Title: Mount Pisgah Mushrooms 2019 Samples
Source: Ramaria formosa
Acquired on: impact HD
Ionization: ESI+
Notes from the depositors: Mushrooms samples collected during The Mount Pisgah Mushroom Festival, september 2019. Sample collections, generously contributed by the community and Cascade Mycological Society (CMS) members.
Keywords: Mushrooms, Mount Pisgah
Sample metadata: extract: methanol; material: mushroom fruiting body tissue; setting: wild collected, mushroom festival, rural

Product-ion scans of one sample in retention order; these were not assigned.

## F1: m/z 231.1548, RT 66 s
70.0348 24
72.0502 100
73.0551 8
84.0513 4
86.0676 45
87.0736 3
116.0452 64
132.0774 6
138.0670 3

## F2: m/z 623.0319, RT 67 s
393.9649 14
413.9735 10
415.9669 10
455.9829 12
475.9890 16
477.9843 27
540.0042 74
541.0037 9
558.0159 26
623.0314 100

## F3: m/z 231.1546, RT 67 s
70.0343 12
72.0503 100
86.0680 38
116.0452 39
117.0476 4
132.0785 6

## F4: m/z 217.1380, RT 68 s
69.0389 14
70.0347 15
86.0676 100
103.0284 14
109.0383 22
110.0462 16
123.0550 10
130.0410 16
137.0357 13
158.0395 16

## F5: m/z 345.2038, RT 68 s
72.0507 5
84.0151 24
86.0680 25
116.0456 7
144.0435 100
157.1121 26
158.0967 7
161.0706 39
162.0558 12
173.1096 6

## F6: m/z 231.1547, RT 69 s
70.0342 10
72.0504 100
73.0535 4
79.0118 6
86.0679 30
116.0454 22
117.0478 3
132.0783 9

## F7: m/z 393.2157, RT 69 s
150.0692 27
164.0860 27
198.0946 15
212.1110 29
216.1068 42
230.1230 100
307.1539 33
309.1694 72
355.1771 26
357.1938 14

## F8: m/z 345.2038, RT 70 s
84.0154 14
86.0679 29
101.0438 4
116.0463 5
144.0429 100
145.0463 8
157.1124 28
161.0710 39
162.0543 10
173.1089 11

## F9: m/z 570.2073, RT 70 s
137.0001 13
194.0627 100
195.0664 10
211.0909 6
245.0300 34
263.1241 7
265.1421 42
266.1441 8
282.1699 20
570.2040 45

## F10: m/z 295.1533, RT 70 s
86.0678 74
91.0261 9
119.0246 13
120.0559 44
123.0197 18
136.0523 100
147.0218 9
165.0338 44
166.0647 13
182.0623 19

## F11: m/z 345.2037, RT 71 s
84.0156 18
86.0677 32
116.0450 5
144.0430 100
145.0469 5
157.1123 22
161.0710 32
162.0553 18
173.1087 10
228.1192 5

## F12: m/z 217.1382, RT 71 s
70.0336 7
84.0514 5
86.0677 100
87.0704 6
91.0260 7
104.0432 13
110.0455 8
120.0563 15
130.0406 4
174.1275 6

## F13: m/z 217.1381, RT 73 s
70.0345 14
84.0165 14
84.0530 15
86.0680 100
95.0606 9
110.0441 11
112.0634 7
120.0565 15
156.1183 8
174.1267 10

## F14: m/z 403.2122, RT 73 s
84.0155 19
86.0675 32
102.0280 11
131.0945 9
144.0430 100
161.0711 41
169.1133 8
197.1097 23
215.1225 31
272.1105 11

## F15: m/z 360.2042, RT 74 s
72.0501 51
84.0158 26
86.0682 45
102.0278 15
144.0436 83
162.0549 100
171.1292 80
187.1255 40
200.1122 17
261.1309 18

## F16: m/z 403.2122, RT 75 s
84.0156 22
86.0679 42
102.0284 17
144.0431 100
161.0715 43
162.0560 21
197.1103 24
215.1227 37
255.0846 18
273.0952 15

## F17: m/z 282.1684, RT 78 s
72.0508 4
84.0521 4
112.0874 8
137.0002 100
138.0038 5
182.0256 6
194.0627 43
208.0789 17
265.1430 10
282.1676 5

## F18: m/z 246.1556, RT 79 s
69.0395 5
84.9997 100
86.0678 36
144.0791 8
187.0781 14
246.1560 11

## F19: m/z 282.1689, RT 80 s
84.0510 4
112.0867 9
137.0005 100
138.0031 11
182.0250 3
194.0626 38
195.0663 7
208.0800 18
265.1402 19
282.1672 10

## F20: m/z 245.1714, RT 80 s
69.0390 10
84.0517 5
85.0000 100
86.0042 5
86.0674 74
123.0184 8
125.0355 15
139.0548 4
144.0798 11
187.0776 14

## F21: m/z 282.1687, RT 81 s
72.0502 4
112.0870 6
137.0001 100
138.0031 8
164.0144 4
182.0256 4
194.0630 26
208.0790 14
265.1436 10
282.1692 11

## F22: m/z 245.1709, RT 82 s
69.0388 7
84.9996 100
86.0676 61
125.0344 15
132.0781 9
137.0380 4
139.0534 6
144.0798 12
165.0351 4
187.0776 6

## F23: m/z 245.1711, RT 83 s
69.0393 9
84.9994 71
86.0031 7
86.0674 100
123.0201 9
125.0360 31
133.0773 5
137.0387 8
165.0361 6
187.0794 9

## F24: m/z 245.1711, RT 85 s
69.0374 6
79.0248 7
84.9994 74
86.0027 7
86.0677 100
123.0201 19
125.0361 34
133.0808 7
137.0362 9
139.0520 13

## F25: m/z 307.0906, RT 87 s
123.0199 51
125.0354 100
137.0367 85
139.0521 69
155.0492 34
157.0646 85
165.0336 77
179.0511 62
207.0479 23
225.0596 25

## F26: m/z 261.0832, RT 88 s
120.0561 29
123.0195 34
125.0354 100
137.0369 71
139.0543 36
151.0523 22
155.0497 17
157.0644 27
165.0337 39
179.0510 23

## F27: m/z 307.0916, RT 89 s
123.0193 40
125.0357 100
137.0371 71
139.0524 62
155.0487 30
157.0653 69
165.0340 56
179.0506 61
207.0478 21
225.0598 30

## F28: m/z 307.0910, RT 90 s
123.0195 39
125.0355 100
137.0364 82
139.0526 62
155.0485 42
157.0646 90
165.0340 66
179.0508 66
207.0479 19
225.0599 29

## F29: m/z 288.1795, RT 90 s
86.0680 100
116.0474 6
139.0526 6
142.0988 16
144.0781 5
149.0372 11
153.0328 5
157.1122 55
177.0344 8
205.0324 9

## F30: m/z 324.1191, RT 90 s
123.0198 30
125.0351 79
137.0367 49
139.0523 54
157.0643 100
165.0341 58
179.0504 57
207.0475 29
225.0594 61
243.0710 31

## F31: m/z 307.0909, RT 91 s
123.0194 56
125.0352 100
137.0367 89
139.0522 63
155.0487 35
157.0644 74
165.0337 55
179.0510 58
207.0481 25
225.0605 27

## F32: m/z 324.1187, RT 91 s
123.0197 24
125.0352 71
137.0369 36
139.0525 43
157.0652 100
165.0337 58
179.0509 68
207.0477 28
225.0591 64
243.0706 30

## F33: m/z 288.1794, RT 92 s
86.0676 100
116.0457 7
139.0502 7
142.1000 12
143.0995 7
144.0795 22
153.0318 7
157.1122 74
177.0353 8
205.0320 11

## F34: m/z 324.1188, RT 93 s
123.0197 37
125.0358 96
137.0369 54
139.0523 54
157.0646 100
165.0343 78
179.0506 65
207.0479 33
225.0594 63
243.0717 28

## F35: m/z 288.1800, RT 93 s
86.0674 100
87.0714 7
104.0436 12
105.0429 12
137.0367 8
142.0996 22
144.0795 23
157.1123 55
177.0355 11
205.0325 12

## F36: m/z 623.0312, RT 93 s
393.9648 16
413.9691 11
415.9679 11
455.9815 13
475.9891 16
477.9863 32
540.0046 89
541.0073 10
558.0143 27
623.0316 100

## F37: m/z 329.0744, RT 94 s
86.0677 28
120.0564 71
155.0951 15
165.0329 11
195.0822 19
207.0469 22
239.0738 46
283.0666 20
311.0614 21
329.0755 100

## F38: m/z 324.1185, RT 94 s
123.0198 30
125.0354 78
137.0364 54
139.0524 54
157.0645 100
165.0340 68
179.0509 70
207.0477 29
225.0600 67
243.0707 37

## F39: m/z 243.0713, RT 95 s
86.0671 22
95.0225 13
109.0383 13
123.0191 32
125.0354 100
137.0364 36
139.0523 42
141.0312 11
157.0657 12
165.0343 14

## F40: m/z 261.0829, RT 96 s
95.0218 13
109.0380 19
123.0197 36
125.0352 100
137.0359 79
139.0527 43
155.0482 21
157.0649 20
165.0338 18
179.0499 13

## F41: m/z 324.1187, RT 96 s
123.0196 31
125.0352 92
137.0364 52
139.0522 57
157.0646 100
165.0338 66
179.0510 62
207.0478 29
225.0597 71
243.0715 32

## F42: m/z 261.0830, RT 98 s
109.0374 22
123.0194 47
125.0354 100
137.0363 81
139.0528 48
141.0319 17
155.0482 20
157.0640 28
165.0332 28
179.0508 17

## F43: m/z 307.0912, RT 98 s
123.0196 50
125.0352 100
137.0365 94
139.0525 75
155.0491 34
157.0644 88
165.0340 75
179.0506 69
207.0470 23
225.0596 31

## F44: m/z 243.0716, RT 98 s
95.0217 20
109.0390 16
123.0197 62
125.0354 100
137.0361 55
139.0521 46
141.0321 13
155.0482 12
157.0645 23
165.0337 11

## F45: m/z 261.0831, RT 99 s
95.0215 13
109.0395 15
123.0197 53
125.0351 100
137.0368 67
139.0523 39
141.0320 14
157.0645 34
165.0344 31
179.0510 16

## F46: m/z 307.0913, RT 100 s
123.0194 48
125.0356 100
137.0365 59
139.0526 45
155.0488 19
157.0646 81
165.0340 63
179.0508 41
207.0472 17
225.0602 19

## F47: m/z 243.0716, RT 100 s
86.0681 8
95.0221 13
123.0196 51
125.0353 100
126.0389 8
137.0367 29
139.0529 19
141.0319 14
155.0487 8
157.0645 12

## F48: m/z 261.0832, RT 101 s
95.0214 12
120.0559 11
123.0199 61
125.0355 100
137.0370 22
139.0519 19
141.0322 16
157.0651 23
165.0329 19
168.1174 10

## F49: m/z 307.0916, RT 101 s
123.0198 47
125.0354 100
137.0365 33
139.0521 21
141.0319 17
143.0478 13
157.0646 70
165.0340 55
179.0505 21
225.0598 12

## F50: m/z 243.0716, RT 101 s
86.0675 8
95.0222 14
123.0194 44
125.0354 100
126.0394 6
137.0363 12
139.0521 10
141.0317 14
157.0642 9
165.0332 11

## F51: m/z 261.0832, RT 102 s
120.0573 9
123.0196 48
125.0354 100
126.0377 8
137.0362 22
139.0526 8
141.0318 19
157.0644 22
165.0343 18
168.1171 11

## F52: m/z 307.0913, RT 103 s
123.0195 48
125.0354 100
137.0364 21
139.0526 10
141.0319 15
143.0473 12
157.0645 66
165.0339 54
179.0503 14
193.0314 11

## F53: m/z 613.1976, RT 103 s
125.0350 19
157.0646 33
165.0336 14
197.0640 13
211.0424 12
225.0591 47
229.0541 13
243.0713 100
261.0833 21
329.0735 17

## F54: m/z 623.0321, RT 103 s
331.9436 9
393.9645 15
413.9710 11
415.9672 9
455.9805 13
475.9903 16
477.9852 26
540.0037 83
558.0150 23
623.0316 100

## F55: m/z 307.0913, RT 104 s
123.0194 49
125.0352 100
137.0368 20
139.0523 12
141.0319 16
143.0479 12
157.0645 63
165.0341 52
179.0508 12
225.0602 9

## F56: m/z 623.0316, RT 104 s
331.9453 7
393.9633 18
413.9710 10
415.9646 10
455.9836 15
475.9886 18
477.9851 31
540.0040 86
558.0165 28
623.0314 100

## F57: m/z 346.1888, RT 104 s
84.0165 24
86.0677 100
102.0294 15
144.0426 50
157.1121 50
162.0548 36
169.1123 12
196.1238 18
197.1114 14
215.1216 25

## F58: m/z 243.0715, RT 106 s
86.0680 36
95.0210 14
105.0432 9
109.0381 13
123.0194 43
125.0355 100
137.0363 24
139.0521 15
141.0336 10
157.0655 11

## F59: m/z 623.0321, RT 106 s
393.9651 12
413.9693 11
415.9656 10
455.9821 12
475.9887 14
477.9854 30
540.0040 74
541.0085 9
558.0140 21
623.0316 100

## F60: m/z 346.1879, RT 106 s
84.0155 33
86.0673 100
116.0452 10
141.0795 12
144.0430 41
157.1122 79
162.0562 47
196.1251 10
199.1630 10
215.1223 13

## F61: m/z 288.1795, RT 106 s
86.0678 100
128.0833 10
129.0803 11
130.0290 12
133.0794 9
137.0020 15
143.0947 24
157.1118 52
172.0748 14
217.0214 13

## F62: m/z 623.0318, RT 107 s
331.9429 8
393.9646 13
413.9710 11
415.9658 10
455.9821 15
475.9916 13
477.9846 29
540.0042 77
558.0146 26
623.0317 100

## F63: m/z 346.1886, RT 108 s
84.0152 21
86.0675 100
141.0794 10
144.0436 53
155.0601 11
157.1120 57
162.0553 60
196.1249 12
200.1209 9
215.1206 11

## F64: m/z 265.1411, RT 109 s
72.0511 51
103.0281 9
107.0223 6
116.0458 6
120.0562 100
121.0607 5
131.0252 5
136.0383 5
137.0030 5
166.0644 20

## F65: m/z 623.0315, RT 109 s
351.9515 9
393.9621 17
413.9706 13
415.9687 11
455.9839 15
475.9891 19
477.9848 31
540.0049 85
558.0140 27
623.0314 100

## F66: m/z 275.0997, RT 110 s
81.0038 15
86.0680 19
109.0402 21
137.0001 18
137.0362 83
139.0519 100
140.0549 13
165.0362 34
179.0525 13
207.0504 14

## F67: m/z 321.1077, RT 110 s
137.0367 45
139.0522 100
155.0487 14
157.0635 8
165.0343 35
171.0812 15
179.0511 28
207.0487 38
225.0595 10
239.0766 11

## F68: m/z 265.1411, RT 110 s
72.0507 55
103.0292 9
116.0429 7
120.0557 100
121.0593 8
131.0229 7
132.0411 7
133.0773 7
149.0408 6
166.0649 17

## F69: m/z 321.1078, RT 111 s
137.0368 33
139.0526 100
140.0557 9
155.0491 9
165.0342 34
171.0808 19
179.0513 32
183.0461 8
207.0482 41
239.0760 8

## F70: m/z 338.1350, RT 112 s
120.0557 12
137.0366 22
139.0527 100
140.0558 12
165.0336 25
171.0813 27
179.0511 28
207.0479 63
225.0599 13
239.0766 35

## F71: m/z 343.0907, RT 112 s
86.0682 100
102.0282 17
116.0445 17
136.9996 21
144.0426 35
157.1128 46
162.0550 29
221.0640 17
253.0897 69
343.0904 90

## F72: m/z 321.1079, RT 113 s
137.0365 37
139.0521 100
140.0558 9
155.0490 12
165.0334 36
171.0815 21
179.0507 26
183.0458 7
207.0479 39
239.0761 12

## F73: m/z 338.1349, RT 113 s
137.0364 23
139.0520 100
140.0564 9
165.0342 24
171.0816 33
179.0496 28
207.0478 67
225.0591 13
239.0758 36
257.0874 11

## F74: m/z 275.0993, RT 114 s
86.0677 8
95.0205 12
117.0455 11
136.9992 13
137.0365 47
139.0523 100
155.0481 13
165.0336 22
171.0806 10
179.0505 13

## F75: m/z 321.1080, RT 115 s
137.0365 37
139.0524 100
140.0562 8
155.0487 13
165.0341 35
171.0817 20
179.0508 30
183.0460 7
207.0477 39
239.0764 11

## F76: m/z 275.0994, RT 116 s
86.0672 13
109.0386 16
137.0368 52
139.0524 100
140.0569 16
143.0974 9
155.0493 9
165.0327 34
171.0803 9
179.0502 13

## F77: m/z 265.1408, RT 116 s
72.0505 45
93.0416 5
103.0265 7
116.0445 6
120.0562 100
121.0596 10
131.0282 8
136.0393 5
149.0364 6
166.0655 22

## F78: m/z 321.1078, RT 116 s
137.0367 35
139.0522 100
140.0555 7
155.0487 11
165.0341 29
171.0812 23
179.0502 25
207.0477 38
225.0583 6
239.0765 13

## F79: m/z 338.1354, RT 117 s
137.0367 23
139.0525 100
155.0486 11
165.0341 23
171.0815 31
179.0510 34
207.0475 66
225.0600 12
239.0765 34
257.0889 9

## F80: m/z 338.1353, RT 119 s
137.0366 24
139.0526 100
155.0490 9
165.0340 24
171.0812 30
179.0509 32
207.0483 64
225.0591 11
239.0757 31
257.0883 10

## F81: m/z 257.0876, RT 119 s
81.0414 14
95.0208 9
109.0386 24
137.0361 64
139.0520 100
140.0556 8
155.0483 14
165.0343 31
168.1183 14
196.1144 12

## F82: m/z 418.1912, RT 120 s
137.0001 57
138.0037 5
194.0629 100
195.0661 12
208.0796 11
265.1411 7
282.1686 15
418.1908 26

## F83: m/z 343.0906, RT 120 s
86.0679 43
162.0556 9
197.1096 10
221.0643 11
231.0396 10
253.0902 94
297.0829 22
311.0625 15
325.0808 13
343.0902 100

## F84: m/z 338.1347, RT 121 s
137.0367 24
139.0524 100
155.0489 9
165.0344 25
171.0814 31
179.0506 30
207.0480 58
225.0602 10
239.0759 32
257.0880 12

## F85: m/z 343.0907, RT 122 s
86.0673 34
141.0784 9
144.0421 9
186.1052 11
201.1043 9
221.0623 17
253.0903 100
297.0826 21
325.0764 10
343.0891 83

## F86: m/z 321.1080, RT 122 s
109.0393 6
137.0365 36
139.0522 100
155.0485 11
165.0337 33
171.0814 25
179.0509 29
207.0476 45
225.0583 7
239.0765 11

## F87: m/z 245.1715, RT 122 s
84.0151 8
84.9989 6
86.0677 100
95.0217 6
105.0433 16
109.0399 13
132.0774 7
133.0417 9
137.0368 7
139.0526 8

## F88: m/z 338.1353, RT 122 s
137.0363 23
139.0524 100
155.0486 9
165.0344 23
171.0811 29
179.0505 30
207.0472 54
225.0590 11
239.0765 32
257.0862 10

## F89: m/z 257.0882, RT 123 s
81.0411 10
84.9992 7
93.0430 8
109.0387 23
119.0238 8
124.0152 8
137.0363 50
139.0523 100
155.0482 11
165.0340 27

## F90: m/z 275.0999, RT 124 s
93.0421 6
109.0385 10
137.0365 47
139.0527 100
155.0480 17
165.0340 36
171.0821 10
179.0502 11
183.0453 6
207.0469 9

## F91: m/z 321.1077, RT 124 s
137.0367 40
139.0524 100
140.0560 9
155.0489 12
165.0342 32
171.0812 25
179.0508 27
183.0453 6
207.0475 44
239.0759 12

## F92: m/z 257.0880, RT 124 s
91.0259 8
95.0215 9
109.0387 18
119.0239 7
137.0368 47
139.0525 100
140.0554 9
155.0502 8
165.0343 31
179.0508 9

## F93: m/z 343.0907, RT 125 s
84.0156 11
86.0680 26
137.0004 9
221.0646 12
253.0900 100
281.0865 13
297.0826 31
311.0619 12
325.0808 14
343.0901 85

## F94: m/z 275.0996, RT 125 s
109.0390 12
137.0005 9
137.0369 54
139.0523 100
140.0567 6
155.0465 13
165.0336 30
171.0816 10
179.0508 9
207.0487 8

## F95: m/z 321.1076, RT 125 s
137.0366 36
139.0524 100
140.0565 7
155.0488 14
165.0340 31
171.0815 23
179.0508 25
183.0460 6
207.0477 40
239.0763 10

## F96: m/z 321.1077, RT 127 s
137.0364 35
139.0524 100
140.0559 7
155.0487 11
165.0341 31
171.0814 23
179.0512 25
183.0462 5
207.0479 38
239.0758 11

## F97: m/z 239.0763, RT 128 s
81.0403 20
91.0260 37
93.0414 17
95.0211 32
109.0399 43
119.0242 20
137.0367 72
139.0515 100
147.0204 18
165.0344 71

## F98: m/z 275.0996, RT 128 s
81.0406 7
109.0387 13
137.0009 8
137.0365 53
139.0523 100
155.0488 16
165.0337 38
171.0815 10
179.0512 15
207.0480 9

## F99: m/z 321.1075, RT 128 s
137.0366 35
139.0525 100
140.0555 7
155.0486 13
165.0342 30
171.0816 23
179.0509 26
183.0466 6
207.0478 43
239.0756 11

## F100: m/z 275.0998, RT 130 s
109.0385 16
137.0007 6
137.0362 58
139.0522 100
140.0562 8
155.0493 15
165.0336 32
171.0813 13
179.0498 13
207.0473 10

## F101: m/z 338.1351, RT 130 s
137.0366 27
139.0524 100
155.0484 10
165.0342 29
171.0816 31
179.0512 30
207.0478 62
225.0593 14
239.0763 33
257.0884 11

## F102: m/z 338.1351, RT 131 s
137.0367 28
139.0525 100
155.0487 10
165.0342 28
171.0816 29
179.0513 31
207.0480 64
225.0600 12
239.0759 33
257.0879 12

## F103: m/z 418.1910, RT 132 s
137.0002 67
138.0039 5
194.0630 100
195.0670 12
208.0797 12
265.1414 9
282.1692 19
328.0722 6
418.1914 26

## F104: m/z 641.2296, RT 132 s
139.0524 22
171.0815 13
207.0481 33
225.0597 14
239.0764 72
240.0803 12
243.0712 20
257.0882 100
258.0915 14
275.0997 26

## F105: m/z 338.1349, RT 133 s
137.0366 27
139.0523 100
155.0490 9
165.0339 27
171.0814 26
179.0507 31
207.0482 59
225.0597 11
239.0762 29
257.0879 11

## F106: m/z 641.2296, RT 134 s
139.0525 22
171.0822 12
207.0482 33
225.0598 14
239.0763 70
240.0802 10
243.0714 20
257.0880 100
258.0914 13
275.0998 25

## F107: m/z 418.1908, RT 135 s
137.0002 74
138.0041 6
194.0629 100
195.0661 12
208.0797 12
265.1415 11
271.0107 6
282.1689 18
328.0712 7
418.1906 26

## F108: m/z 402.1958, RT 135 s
121.0037 34
137.0001 48
178.0669 65
179.0691 8
192.0837 10
194.0631 100
195.0660 10
266.1732 13
282.1689 8
402.1954 42

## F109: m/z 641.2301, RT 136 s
139.0524 25
171.0817 13
207.0480 33
225.0595 16
239.0763 72
240.0799 9
243.0716 20
257.0880 100
258.0911 16
275.0996 26

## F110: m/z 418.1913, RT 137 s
112.0862 5
137.0003 74
138.0032 7
194.0630 100
195.0664 11
208.0792 11
265.1410 10
282.1688 15
328.0712 5
418.1912 24

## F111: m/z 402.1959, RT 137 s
121.0037 28
137.0006 44
178.0667 65
179.0706 7
192.0834 11
194.0630 100
195.0664 10
266.1729 14
282.1696 7
402.1955 37

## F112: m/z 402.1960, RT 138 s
121.0037 39
137.0003 56
178.0668 67
179.0705 7
192.0838 11
194.0631 100
195.0662 11
266.1731 15
282.1688 8
402.1956 38

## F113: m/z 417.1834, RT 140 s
112.0863 5
137.0004 100
138.0042 8
194.0632 76
195.0664 8
208.0801 8
265.1415 13
282.1692 17
328.0723 11
417.1816 8

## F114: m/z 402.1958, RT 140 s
121.0037 47
137.0005 52
178.0669 96
179.0700 10
192.0843 10
194.0630 100
195.0662 11
266.1729 17
282.1697 11
402.1955 44

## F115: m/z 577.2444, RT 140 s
137.0003 50
194.0631 52
213.1072 13
282.1697 12
343.0915 21
349.1737 11
416.1750 14
417.1835 100
417.6847 52
418.1855 11

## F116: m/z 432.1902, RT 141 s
86.0678 10
137.0003 100
138.0041 9
194.0632 99
195.0666 12
208.0796 20
210.0603 16
265.1409 13
282.1692 41
296.1846 8

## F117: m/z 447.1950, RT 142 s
137.0002 100
138.0039 8
167.0132 29
194.0632 43
208.0800 12
224.0756 77
265.1413 14
282.1690 63
283.1728 9
447.1942 22

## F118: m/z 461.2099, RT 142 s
86.0679 35
115.0616 40
137.0009 33
194.0622 39
235.0813 44
253.0943 30
345.0989 29
398.1662 31
416.1753 100
461.2068 25
